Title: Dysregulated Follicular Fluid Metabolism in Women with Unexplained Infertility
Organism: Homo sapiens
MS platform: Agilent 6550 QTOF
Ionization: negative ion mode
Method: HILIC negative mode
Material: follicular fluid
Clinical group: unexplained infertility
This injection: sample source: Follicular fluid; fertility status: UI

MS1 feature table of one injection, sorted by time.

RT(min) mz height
5.38 517.0108 8.8e2
5.42 723.0263 1.7e3
5.42 301.1256 1.7e3
5.42 625.0146 1.6e3
5.42 699.4934 1.5e3
5.42 607.0207 1.5e3
5.42 631.0261 1.4e3
5.42 326.0260 1.4e3
5.42 573.0162 1.4e3
5.42 571.0125 1.3e3
5.42 551.0098 1.2e3
5.42 417.0686 1.2e3
5.42 561.0126 1.1e3
5.42 577.0104 1.1e3
5.42 686.0324 1.1e3
5.42 291.0978 1.1e3
5.42 467.0025 9.2e2
5.46 775.0365 1.6e3
5.46 265.0524 1.5e3
5.46 754.0367 1.3e3
5.46 481.0062 1.2e3
5.46 543.0123 1.1e3
5.46 551.0208 1.1e3
5.46 650.0261 9.9e2
5.46 620.0273 9.6e2
5.52 665.0291 1.5e3
5.52 133.0114 1.4e3
5.52 203.0525 1.3e3
5.52 696.0372 1.2e3
5.52 297.0171 1.1e3
5.52 698.0347 1.1e3
5.52 191.0535 1.1e3
5.52 788.5348 1.0e3
5.52 632.0221 9.9e2
5.56 221.8393 1.4e3
5.56 188.9811 1.4e3
5.56 280.9815 1.4e3
5.56 549.0170 9.8e2
5.63 583.2515 9.9e2
5.63 661.4412 7.3e2
5.65 429.2624 1.4e3
5.65 137.0316 1.3e3
5.65 119.0155 8.2e2
5.66 102.9546 1.7e3
5.66 202.0510 1.7e3
5.66 193.0508 1.5e3
5.66 457.2935 1.3e3
5.66 775.0244 1.0e3
5.66 253.0164 8.6e2
5.66 143.0497 8.2e2
5.66 624.0109 7.1e2
5.66 670.0310 6.9e2
5.66 577.3517 6.0e2
5.68 517.3144 9.3e2
5.68 712.0389 8.0e2
5.68 277.0697 7.1e2
5.68 695.5447 6.4e2
5.68 689.4744 6.2e2
5.70 291.0985 1.1e3
5.70 217.0270 1.0e3
5.70 115.9189 8.4e2
5.71 766.0413 9.5e2
5.71 549.3280 6.6e2
5.73 125.8975 1.5e3
5.77 309.1676 1.4e3
5.77 605.0141 8.9e2
5.77 764.0280 8.7e2
5.77 642.0311 7.2e2
5.78 872.0354 1.1e3
5.78 171.0641 1.1e3
5.78 611.0177 9.0e2
5.78 770.0290 8.2e2
5.78 824.0225 7.9e2
5.80 685.0258 1.0e3
5.80 689.0240 1.0e3
5.80 774.0402 9.0e2
5.80 708.0310 8.8e2
5.80 629.0285 8.3e2
5.80 371.9011 8.1e2
5.80 704.0419 7.6e2
5.82 807.0386 1.3e3
5.82 635.0292 8.7e2
5.86 661.0260 1.1e3
5.86 792.0352 1.1e3
5.86 645.0222 1.0e3
5.86 745.0275 9.8e2
5.86 709.0209 9.4e2
5.86 684.0332 9.0e2
5.86 627.0298 8.4e2
5.86 593.0205 7.9e2
5.86 658.0300 7.1e2
5.86 620.0215 7.0e2
5.89 857.0351 1.3e3
5.89 766.0310 1.1e3
5.89 669.0263 1.1e3
5.89 639.0220 9.0e2
5.89 463.0135 9.0e2
5.89 894.0356 8.6e2
5.89 688.0362 8.2e2
5.89 529.0116 8.1e2
5.89 499.2967 7.8e2
5.89 435.0047 7.3e2
5.89 601.3179 6.7e2
5.91 116.9939 1.7e3
5.91 727.0316 1.1e3
5.91 725.0193 1.1e3
5.91 735.0370 1.1e3
5.91 680.0312 1.0e3
5.91 280.9830 9.9e2
5.91 585.0188 8.8e2
5.91 670.0276 8.7e2
5.91 698.0304 8.6e2
5.91 220.9832 8.4e2
5.91 646.0198 7.8e2
5.91 561.0163 7.5e2
5.95 372.0382 1.7e3
5.95 195.0481 1.2e3
5.95 787.0302 1.1e3
5.95 872.0463 1.1e3
5.95 874.0411 1.1e3
5.95 657.0281 1.0e3
5.95 696.0243 9.2e2
5.95 629.0183 9.0e2
5.95 623.0231 8.5e2
5.95 553.0193 8.2e2
5.95 567.0189 8.0e2
5.95 587.0210 7.9e2
5.95 581.0176 7.5e2
5.95 495.0098 7.1e2
6.00 739.0371 1.6e3
6.00 338.9700 1.6e3
6.00 889.0391 1.5e3
6.00 591.0198 1.1e3
6.00 827.0269 1.1e3
6.00 764.0368 9.3e2
6.00 712.0356 9.2e2
6.00 192.9892 8.4e2
6.00 555.0187 8.2e2
6.02 310.0898 1.6e3
6.02 945.0453 1.5e3
6.02 154.9949 1.4e3
6.02 381.0986 1.3e3
6.02 878.0443 1.2e3
6.02 813.0346 1.2e3
6.02 882.0499 1.1e3
6.02 743.0295 9.9e2
6.02 449.0046 9.7e2
6.02 796.0337 9.7e2
6.02 714.0339 9.4e2
6.02 613.0191 9.0e2
6.02 121.0272 8.5e2
6.02 577.0118 8.2e2
6.02 569.0228 7.5e2
6.02 467.0091 7.1e2
6.05 947.0462 1.4e3
6.05 952.0500 1.3e3
6.05 958.0529 1.3e3
6.05 968.0493 1.2e3
6.05 794.0404 1.2e3
6.05 487.1600 1.2e3
6.05 868.0468 1.1e3
6.05 745.0344 1.0e3
6.05 657.0208 9.2e2
6.05 658.0354 8.2e2
6.05 652.0305 7.7e2
6.05 818.5368 7.5e2
6.09 860.0449 1.4e3
6.09 277.0703 1.4e3
6.09 779.0234 1.3e3
6.09 777.0316 1.3e3
6.09 913.0362 1.3e3
6.09 904.0463 1.3e3
6.09 884.0507 1.3e3
6.09 834.0408 1.2e3
6.09 810.0429 1.1e3
6.09 829.0283 1.1e3
6.09 798.0381 1.1e3
6.09 964.0585 1.0e3
6.09 154.0146 1.0e3
6.09 681.0265 1.0e3
6.09 187.0220 9.7e2
6.09 700.0342 9.6e2
6.09 706.0371 9.1e2
6.09 725.0339 9.1e2
6.09 683.0178 8.9e2
6.09 716.0303 8.7e2
6.09 523.0160 8.4e2
6.10 953.0450 1.5e3
6.10 203.0801 1.5e3
6.10 879.0390 1.5e3
6.10 976.0533 1.5e3
6.10 962.0562 1.2e3
6.10 158.8440 1.2e3
6.10 801.0379 1.1e3
6.12 969.0518 1.7e3
6.12 968.0587 1.6e3
6.12 931.0479 1.6e3
6.12 943.0478 1.5e3
6.12 977.0479 1.5e3
6.12 922.0469 1.3e3
6.12 805.0322 1.2e3
6.12 824.0415 1.1e3
6.12 876.0462 1.1e3
6.12 589.0207 1.0e3
6.12 723.0261 9.8e2
6.12 689.0262 9.4e2
6.12 776.0351 9.2e2
6.12 718.0292 8.6e2
6.12 170.0149 7.8e2
6.18 973.0541 1.4e3
6.18 874.0528 1.3e3
6.18 966.0500 1.2e3
6.18 788.0346 1.2e3
6.18 257.0605 1.2e3
6.18 896.0469 1.2e3
6.18 892.0452 1.2e3
6.18 759.0334 1.1e3
6.18 884.0362 1.1e3
6.18 284.9975 9.3e2
6.18 621.0212 8.8e2
6.18 826.5486 8.6e2
6.18 607.0187 7.8e2
6.18 690.0304 7.7e2
6.20 877.0435 1.7e3
6.20 933.0418 1.4e3
6.20 956.0504 1.3e3
6.20 948.0466 1.2e3
6.20 982.0529 1.2e3
6.20 902.0498 1.2e3
6.20 972.0484 1.2e3
6.20 752.0271 9.7e2
6.20 687.0218 9.6e2
6.20 619.0291 8.7e2
6.20 722.0284 8.6e2
6.20 197.0035 8.0e2
6.24 997.0506 1.7e3
6.24 861.0394 1.6e3
6.24 865.0386 1.6e3
6.24 839.0398 1.5e3
6.24 775.0272 1.4e3
6.24 957.0481 1.4e3
6.24 881.0403 1.4e3
6.24 170.9887 1.4e3
6.24 801.0263 1.3e3
6.24 853.0474 1.3e3
6.24 833.0389 1.3e3
6.24 994.0568 1.3e3
6.24 875.0345 1.3e3
6.24 827.0347 1.3e3
6.24 888.0473 1.3e3
6.24 797.0361 1.3e3
6.24 898.0439 1.2e3
6.24 848.0377 1.1e3
6.24 739.0178 1.1e3
6.24 814.0397 1.1e3
6.24 984.0514 1.1e3
6.24 729.0231 1.1e3
6.24 830.0382 1.0e3
6.24 675.0212 1.0e3
6.24 708.0231 9.5e2
6.24 379.0015 9.1e2
6.24 760.0227 8.3e2
6.24 413.0092 8.3e2
6.24 236.9918 8.2e2
6.24 766.0307 7.5e2
6.28 967.0467 1.6e3
6.28 915.0445 1.6e3
6.28 789.0347 1.4e3
6.28 339.1422 1.4e3
6.28 831.0349 1.4e3
6.28 781.0365 1.2e3
6.28 920.0498 1.2e3
6.28 778.0387 1.1e3
6.28 914.0465 1.1e3
6.28 165.0170 1.1e3
6.28 750.0387 9.8e2
6.28 701.0178 9.8e2
6.28 381.0111 9.3e2
6.28 140.9934 8.1e2
6.28 373.8988 6.9e2
6.29 841.0392 1.5e3
6.29 979.0506 1.4e3
6.29 855.0374 1.3e3
6.29 365.1596 1.3e3
6.29 271.0536 1.3e3
6.29 815.0389 1.3e3
6.29 807.0363 1.2e3
6.29 330.0354 1.1e3
6.29 338.9723 1.1e3
6.29 770.0373 1.0e3
6.29 194.9936 9.5e2
6.29 230.9848 9.0e2
6.31 799.0387 1.3e3
6.31 225.0041 1.3e3
6.31 768.0324 1.2e3
6.31 343.1353 1.1e3
6.31 601.3162 1.0e3
6.31 239.0201 8.3e2
6.37 334.1400 1.6e3
6.37 398.1156 1.1e3
6.37 173.0423 9.6e2
6.42 283.0363 1.1e3
6.42 405.1749 1.1e3
6.42 231.9279 1.0e3
6.42 187.9384 9.9e2
6.42 544.2136 9.3e2
6.46 234.0011 1.5e3
6.46 203.0159 1.5e3
6.46 461.1612 1.5e3
6.46 353.0706 1.5e3
6.46 205.0312 1.2e3
6.46 545.3448 1.1e3
6.46 433.1687 8.3e2
6.46 532.1970 7.1e2
6.46 177.9091 6.6e2
6.47 399.0352 1.3e3
6.47 573.2459 1.2e3
6.47 236.9870 1.2e3
6.47 558.1960 1.0e3
6.47 124.0130 8.7e2
6.47 108.0433 7.9e2
6.47 601.2387 7.8e2
6.47 499.3015 7.5e2
6.47 627.5522 6.9e2
6.47 229.1161 6.9e2
6.47 439.1068 6.8e2
6.47 875.0277 6.2e2
6.47 300.0806 5.7e2
6.47 881.0262 5.6e2
6.51 127.0012 1.3e3
6.51 827.1182 1.1e3
6.51 321.0664 9.9e2
6.51 543.2608 8.9e2
6.51 488.2221 8.6e2
6.51 198.0025 7.9e2
6.51 630.2987 7.5e2
6.51 305.0328 7.4e2
6.51 251.0539 7.3e2
6.51 132.8970 7.3e2
6.51 529.2449 7.2e2
6.51 843.0295 6.4e2
6.51 149.0056 6.0e2
6.56 129.0167 1.5e3
6.56 354.1439 1.4e3
6.56 587.2991 1.2e3
6.56 126.0255 1.1e3
6.56 221.0633 1.1e3
6.56 191.0157 1.1e3
6.56 559.2631 9.8e2
6.56 644.2786 9.6e2
6.56 481.0557 8.7e2
6.56 460.1661 7.2e2
6.56 471.2708 7.1e2
6.56 715.3189 6.7e2
6.56 259.1138 6.6e2
6.56 433.0662 6.1e2
6.56 335.9247 6.1e2
6.56 349.1879 6.0e2
6.56 515.1194 6.0e2
6.62 545.2478 1.7e3
6.62 397.2258 1.6e3
6.62 219.0471 1.6e3
6.62 530.2011 1.5e3
6.62 661.3229 1.1e3
6.62 403.1749 1.1e3
6.62 188.0527 1.0e3
6.62 143.0324 9.5e2
6.62 550.3232 7.9e2
6.62 414.1403 7.9e2
6.62 149.9919 7.0e2
6.62 351.0881 6.8e2
6.62 187.0195 6.8e2
6.62 420.2229 6.6e2
6.62 929.0261 6.5e2
6.62 496.2488 6.1e2
6.62 237.0543 6.1e2
6.62 877.0267 5.3e2
6.66 474.2086 1.5e3
6.66 137.0293 1.4e3
6.66 617.2943 1.2e3
6.66 116.9257 1.1e3
6.66 643.2369 1.1e3
6.66 138.0173 1.0e3
6.66 218.0630 9.0e2
6.66 491.2614 8.3e2
6.66 318.0896 7.6e2
6.66 547.2444 7.0e2
6.66 468.2201 6.7e2
6.66 574.4922 6.1e2
6.68 238.0476 1.6e3
6.68 163.0209 9.7e2
6.68 481.2035 9.3e2
6.68 634.0649 9.2e2
6.68 476.2097 8.7e2
6.68 193.0307 8.4e2
6.68 425.0834 7.3e2
6.68 110.0235 7.1e2
6.68 687.3226 6.9e2
6.68 618.2886 6.7e2
6.68 857.0297 6.0e2
